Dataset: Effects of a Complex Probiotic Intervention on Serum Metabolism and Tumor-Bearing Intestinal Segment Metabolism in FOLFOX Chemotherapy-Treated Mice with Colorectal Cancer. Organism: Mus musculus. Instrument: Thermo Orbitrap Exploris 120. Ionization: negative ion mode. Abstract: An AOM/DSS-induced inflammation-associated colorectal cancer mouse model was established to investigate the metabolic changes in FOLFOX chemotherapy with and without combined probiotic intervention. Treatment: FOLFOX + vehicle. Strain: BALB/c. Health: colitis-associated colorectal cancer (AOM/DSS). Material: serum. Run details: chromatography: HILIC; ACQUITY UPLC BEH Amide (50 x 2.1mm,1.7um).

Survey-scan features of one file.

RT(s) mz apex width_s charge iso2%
102 81.725 7.5e5 7 - -
102 267.107 6.9e5 3 - -
102 228.027 5.3e5 5 - -
102 831.617 4.7e5 4 - -
102 822.510 3.8e5 3 - -
102 870.675 3.6e5 8 - -
102 893.581 3.6e5 6 - -
102 116.035 3.2e5 22 - -
102 197.031 2.5e5 7 - -
102 145.050 2.4e5 4 - -
103 242.996 1.4e6 4 - -
103 163.060 1.2e6 7 - -
103 785.577 7.4e5 3 - -
103 593.371 5.2e5 3 2 -
103 815.625 5.1e5 3 - -
103 283.067 4.0e5 5 - -
103 843.658 3.7e5 3 - -
103 813.607 3.6e5 3 - -
103 592.362 3.0e5 3 - -
103 538.292 3.0e5 5 - -
103 924.598 2.9e5 5 - -
103 185.042 2.8e5 5 - -
103 115.003 2.2e5 10 - -
103 88.004 2.2e5 13 - -
103 392.210 2.1e5 3 - -
103 223.996 2.0e5 6 - -
103 227.043 1.9e5 10 - -
103 76.394 1.8e5 4 - -
104 293.175 1.2e6 21 1 -
104 871.687 1.0e6 11 1 -
104 594.378 6.8e5 5 2 -
104 129.055 6.7e5 16 - -
104 469.098 5.7e5 6 - -
104 87.735 3.7e5 4 - -
104 345.169 3.7e5 2 - -
104 82.394 2.7e5 13 - -
104 739.643 2.6e5 6 - -
104 116.972 2.5e5 12 - -
104 325.183 2.3e5 12 - -
104 836.514 2.0e5 5 - -
104 820.496 1.9e5 5 - -
104 87.511 1.8e5 3 - -
104 381.145 1.4e5 3 - -
104 775.594 1.9e6 5 1 -
104 131.034 1.1e6 11 - -
104 116.928 7.5e5 16 - -
104 75.008 6.1e5 13 - -
104 580.862 4.5e5 4 - -
104 161.008 3.1e5 7 - -
104 743.543 3.0e5 3 - -
104 581.869 2.8e5 5 - -
104 154.036 2.7e5 13 - -
104 111.008 2.5e5 13 - -
104 262.092 2.5e5 12 - -
104 336.176 2.4e5 3 - -
104 859.600 2.3e5 4 - -
104 311.167 1.6e5 11 - -
105 180.033 1.9e6 3 - -
105 87.008 1.6e6 6 - -
105 843.580 1.4e6 5 1 -
105 87.045 1.1e6 9 - -
105 819.538 8.5e5 6 - -
105 923.592 5.5e5 8 - -
105 773.577 3.9e5 4 - -
105 221.055 3.6e5 3 - -
105 236.104 3.2e5 15 - -
105 89.512 2.9e5 5 - -
105 84.954 1.5e5 4 - -
105 89.623 1.5e5 3 - -
106 182.075 1.5e6 3 - -
106 744.562 1.3e6 4 1 -
106 219.058 1.1e6 3 - -
106 84.843 1.1e6 5 - -
106 84.396 8.4e5 5 - -
106 139.092 5.0e5 3 - -
106 835.511 4.4e5 5 - -
106 581.298 3.8e5 4 - -
106 520.374 3.5e5 5 - -
106 190.397 3.1e5 5 - -
106 837.510 2.8e5 3 - -
106 281.238 2.0e5 5 - -
106 233.154 1.6e5 5 - -
106 190.035 1.6e5 6 - -
106 188.092 1.9e6 3 - -
106 176.038 1.7e6 3 1 -
106 685.525 8.0e5 7 1 -
106 73.029 6.3e5 20 - -
106 673.524 4.5e5 5 1 -
106 83.063 4.3e5 5 - -
106 821.538 3.5e5 5 - -
106 145.014 3.3e5 14 - -
106 80.391 2.7e5 7 - -
106 363.072 2.4e5 4 - -
106 300.199 2.3e5 4 - -
106 88.040 1.9e5 5 - -
106 760.522 1.8e5 6 - -
106 783.561 1.6e5 3 - -
107 112.985 8.3e5 18 - -
107 531.316 5.1e5 4 - -
107 244.082 5.0e5 14 - -
107 859.555 4.8e5 6 1 37
107 640.414 4.5e5 5 - -
107 518.359 4.0e5 5 - -
107 265.118 2.6e5 3 - -
107 608.390 2.4e5 4 - -
107 334.160 2.2e5 3 - -
107 221.066 2.2e5 9 - -
107 130.087 2.0e5 6 - -
108 629.320 1.8e6 5 - -
108 642.484 1.6e6 3 1 25
108 602.452 1.4e6 3 1 -
108 750.538 9.3e5 9 - -
108 552.308 5.2e5 5 1 -
108 187.097 3.4e5 5 - -
108 298.184 3.3e5 4 - -
108 699.541 2.9e5 3 - -
108 113.024 2.8e5 11 - -
108 81.505 2.1e5 5 - -
108 143.034 1.6e5 3 - -
108 245.092 1.8e6 4 1 -
108 481.234 1.6e6 3 1 -
108 588.438 1.2e6 3 1 -
108 457.234 1.2e6 3 - -
108 642.426 1.1e6 5 1 37
108 566.323 1.1e6 3 1 -
108 529.299 9.5e5 4 - -
108 115.040 9.4e5 7 - -
108 1125.652 6.6e5 3 - -
108 119.016 6.6e5 5 - -
108 521.360 6.2e5 3 - -
108 139.037 5.8e5 4 - -
108 76.970 5.7e5 3 - -
108 137.058 5.5e5 3 - -
108 193.050 4.6e5 3 - -
108 179.988 4.0e5 15 - -
108 606.323 3.7e5 3 - -
108 1127.657 3.4e5 3 - -
108 646.369 3.1e5 4 - -
108 598.313 2.7e5 3 - -
108 744.392 2.1e5 3 - -
108 112.987 1.9e5 13 - -
108 638.403 1.4e5 3 - -
109 666.469 1.9e6 5 1 -
109 626.399 1.5e6 5 1 16
109 624.387 1.4e6 3 1 -
109 463.281 9.6e5 3 1 -
109 97.040 6.8e5 10 - -
109 459.250 6.0e5 3 - -
109 522.354 5.9e5 3 - -
109 632.263 5.1e5 3 - -
109 401.208 4.4e5 3 - -
109 215.023 4.0e5 4 - -
109 634.262 3.8e5 3 - -
109 607.335 2.4e5 7 - -
109 565.361 2.1e5 3 - -
110 1077.657 1.9e6 3 1 91
110 190.054 1.4e6 3 - -
110 1105.739 9.7e5 4 1 -
110 506.323 8.4e5 5 1 -
110 614.395 7.5e5 4 1 51
110 131.071 6.7e5 4 - -
110 514.305 6.2e5 4 - -
110 618.288 4.9e5 3 - -
110 640.334 4.4e5 5 - -
110 664.452 4.2e5 4 - -
110 1104.673 4.0e5 3 - -
110 652.454 4.0e5 5 - -
110 1108.708 3.7e5 4 1 -
110 987.673 3.4e5 3 - -
110 958.611 3.1e5 3 - -
110 705.515 2.8e5 4 - -
110 865.644 2.7e5 11 - -
110 659.282 2.6e5 3 - -
110 192.958 2.1e5 9 - -
110 863.635 2.0e5 5 - -
110 111.019 1.5e5 8 - -
110 638.438 1.6e6 4 1 -
110 538.350 1.4e6 4 1 -
110 1101.710 1.3e6 3 1 -
110 544.316 1.1e6 4 1 36
110 622.370 1.0e6 4 1 -
110 1075.633 8.6e5 3 1 -
110 569.363 7.9e5 5 - -
110 201.025 7.2e5 10 - -
110 182.012 6.6e5 3 - -
110 216.123 6.1e5 4 - -
110 1047.637 4.9e5 5 1 -
110 158.060 4.2e5 10 - -
110 662.361 3.7e5 3 - -
110 552.365 2.9e5 3 - -
110 628.232 2.7e5 3 - -
110 112.015 2.4e5 13 - -
110 641.416 2.4e5 6 - -
110 106.041 2.3e5 8 - -
110 208.028 2.3e5 14 - -
110 214.995 2.2e5 7 - -
110 889.698 2.2e5 5 - -
110 541.328 2.2e5 5 - -
110 517.254 1.9e5 7 - -
110 596.357 1.9e5 3 - -
110 205.159 1.9e5 11 - -
110 478.329 1.7e5 3 - -
110 92.928 1.5e5 4 - -
111 504.308 1.9e6 4 1 -
111 660.347 9.7e5 3 1 -
111 588.258 7.2e5 3 - -
111 612.259 6.5e5 3 - -
111 146.965 6.5e5 5 - -
111 604.233 4.9e5 3 - -
111 615.278 3.4e5 3 - -
111 571.334 3.2e5 3 - -
111 608.355 3.1e5 3 - -
111 254.014 2.7e5 7 - -
111 639.278 2.7e5 3 - -
111 109.040 2.7e5 10 - -
111 652.279 2.4e5 3 - -
111 818.588 2.0e5 5 - -
111 210.982 1.6e5 3 - -
112 636.347 1.7e6 3 1 -
112 1019.606 1.6e6 3 1 20
112 598.371 1.3e6 5 1 -
112 226.082 9.7e5 4 - -
112 612.302 7.7e5 3 - -
112 1043.606 7.2e5 3 1 -
112 156.990 6.6e5 14 - -
112 1097.682 6.2e5 5 1 -
112 151.006 5.7e5 3 - -
112 262.059 5.3e5 4 - -
112 628.279 5.0e5 3 - -
112 676.322 4.8e5 3 - -
112 461.107 4.7e5 3 - -
112 959.642 4.7e5 4 - -
112 576.329 4.7e5 3 - -
112 636.304 4.2e5 3 - -
112 983.643 4.1e5 3 - -
112 636.420 4.1e5 5 - -
112 494.323 3.7e5 6 - -
112 286.103 3.3e5 3 - -
112 606.231 3.1e5 3 - -
112 816.571 3.0e5 10 - -
112 299.072 2.9e5 13 - -
112 781.433 2.7e5 3 - -
112 172.957 2.7e5 6 - -
112 217.061 2.7e5 7 - -
112 614.302 2.6e5 3 - -
112 491.236 2.2e5 3 - -
112 304.235 2.1e5 12 - -
112 112.051 1.6e5 8 - -
112 138.587 1.5e5 3 - -
112 116.071 1.5e5 7 - -
112 462.297 1.8e6 3 1 -
112 1099.626 1.7e6 2 - -
112 1145.678 1.4e6 3 1 -
112 277.082 1.1e6 3 - -
112 1124.638 9.4e5 4 - -
112 155.001 7.1e5 11 - -
112 652.321 6.8e5 3 - -
112 995.607 6.2e5 3 - -
112 211.108 5.8e5 19 - -
112 154.947 5.0e5 18 - -
112 659.510 4.1e5 7 1 -
112 528.285 4.0e5 3 - -
112 537.329 3.7e5 3 - -
112 450.298 3.6e5 3 - -
112 121.029 2.0e5 13 - -
112 588.360 2.0e5 5 - -
113 610.406 1.8e6 4 1 -
113 708.347 1.4e6 3 - -
113 572.347 1.1e6 3 - -
113 156.066 1.0e6 3 - -
113 670.370 8.4e5 3 - -
113 630.374 7.0e5 3 1 -
113 724.322 6.6e5 3 - -
113 552.329 6.3e5 3 1 -
113 540.328 5.1e5 4 - -
113 887.682 3.2e5 5 1 -
113 214.108 2.9e5 4 - -
113 80.965 2.8e5 9 - -
113 241.216 1.7e5 3 - -
114 1125.654 1.9e6 2 1 56
114 895.568 1.6e6 3 - -
114 605.321 1.5e6 5 - -
114 528.307 1.2e6 4 - -
114 777.573 6.9e5 3 - -
114 1023.638 4.0e5 5 - -
114 609.328 3.9e5 3 - -
114 269.248 2.9e5 12 - -
114 460.282 2.0e5 3 - -
114 201.112 1.7e6 3 - -
114 606.375 1.5e6 4 - -
114 664.378 1.5e6 4 - -
114 284.266 9.6e5 41 - -
114 1101.649 9.2e5 3 - -
114 280.235 8.9e5 85 - -
114 680.352 8.7e5 4 - -
114 612.386 6.3e5 9 1 -
114 248.092 5.4e5 14 - -
114 610.372 3.4e5 3 - -
115 101.173 1.6e6 3 - -
115 565.360 1.3e6 4 - -
115 897.541 1.2e6 3 - -
115 1147.691 8.0e5 2 - -
115 145.595 4.4e5 4 - -
116 98.729 1.9e6 3 - -
116 98.171 1.7e6 3 - -
116 967.549 1.3e6 3 1 -
116 1080.681 7.3e5 4 - -
116 205.028 4.0e5 20 - -
116 221.640 1.4e6 3 - -
116 1091.721 9.4e5 4 - -
116 221.382 9.0e5 3 - -
116 219.175 4.6e5 16 - -
116 256.093 3.3e5 11 - -
117 506.324 1.7e6 5 1 -
117 544.315 7.9e5 3 - -
117 123.902 3.6e5 18 - -
117 227.201 3.2e5 9 - -
118 1053.653 1.7e6 5 - -
118 782.494 1.7e6 3 - -
118 855.498 1.4e6 3 - -
118 98.024 1.0e6 18 - -
118 249.087 7.5e5 3 - -
118 214.108 6.8e5 4 - -
118 469.098 4.0e5 5 - -
118 576.330 1.3e6 4 1 -
118 1063.690 1.2e6 3 1 -
118 254.033 8.9e5 3 - -
118 566.346 8.4e5 3 - -
118 494.323 5.6e5 4 - -
118 810.525 4.7e5 7 - -
118 119.409 4.1e5 3 - -
118 236.104 3.5e5 3 - -
118 300.066 3.4e5 5 - -
118 221.154 2.0e5 4 - -
119 537.329 1.8e6 4 - -
119 116.631 1.6e6 3 - -
119 256.235 1.6e6 83 - -
119 116.743 8.8e5 3 - -
119 138.587 8.4e5 3 - -
119 253.216 5.9e5 82 - -
119 327.232 4.0e5 69 - -
119 228.992 2.4e5 6 - -
120 831.500 1.4e6 3 1 -
120 409.235 1.2e6 4 1 -
120 904.564 7.6e5 3 - -
120 598.371 7.1e5 4 - -
120 999.636 6.7e5 3 - -
120 503.294 5.8e5 3 - -
120 1035.656 4.8e5 3 - -
120 989.652 3.5e5 3 - -
120 158.082 3.1e5 3 - -
120 210.016 2.7e5 3 - -
120 138.838 2.5e5 3 - -
120 304.235 2.0e5 21 - -
120 652.321 1.7e6 3 1 -
120 566.381 1.5e6 3 - -
120 494.360 1.4e6 3 - -
120 119.034 1.3e6 3 - -
120 92.725 1.2e6 3 - -
120 568.394 9.9e5 4 - -
120 498.261 6.5e5 3 - -
120 158.060 4.1e5 3 - -
120 109.040 3.6e5 5 - -
120 297.242 3.4e5 6 - -
120 269.211 1.8e5 8 - -
120 262.092 1.7e5 3 - -
120 121.029 1.5e5 3 - -
121 1052.645 1.9e6 5 - -
121 973.620 1.8e6 3 1 -
121 325.088 1.3e6 5 - -
121 151.061 1.3e6 3 - -
121 394.102 1.0e6 4 - -
121 807.500 9.7e5 3 1 -
121 712.336 3.8e5 5 - -
121 244.082 3.3e5 6 - -
121 641.088 2.8e5 5 - -
121 112.051 1.5e5 4 - -
122 466.293 1.5e6 3 - -
122 582.341 5.5e5 3 - -
122 462.255 4.9e5 4 1 -
122 570.339 4.6e5 5 - -
122 631.251 3.8e5 3 - -
122 588.259 3.0e5 2 - -
122 201.057 2.5e5 3 - -
122 590.254 2.1e5 3 - -
122 947.606 1.4e6 3 1 -
122 526.313 1.2e6 3 - -
122 283.067 8.8e5 3 - -
122 267.072 8.6e5 4 - -
122 905.561 7.6e5 3 - -
122 516.321 6.8e5 3 - -
122 543.340 5.8e5 3 - -
122 277.023 5.4e5 7 - -
122 247.013 4.9e5 3 - -
122 617.273 4.3e5 4 - -
122 534.236 4.2e5 3 - -
122 474.260 4.0e5 3 - -
122 615.277 4.0e5 3 - -
122 577.229 3.8e5 3 - -
122 241.092 3.6e5 3 - -
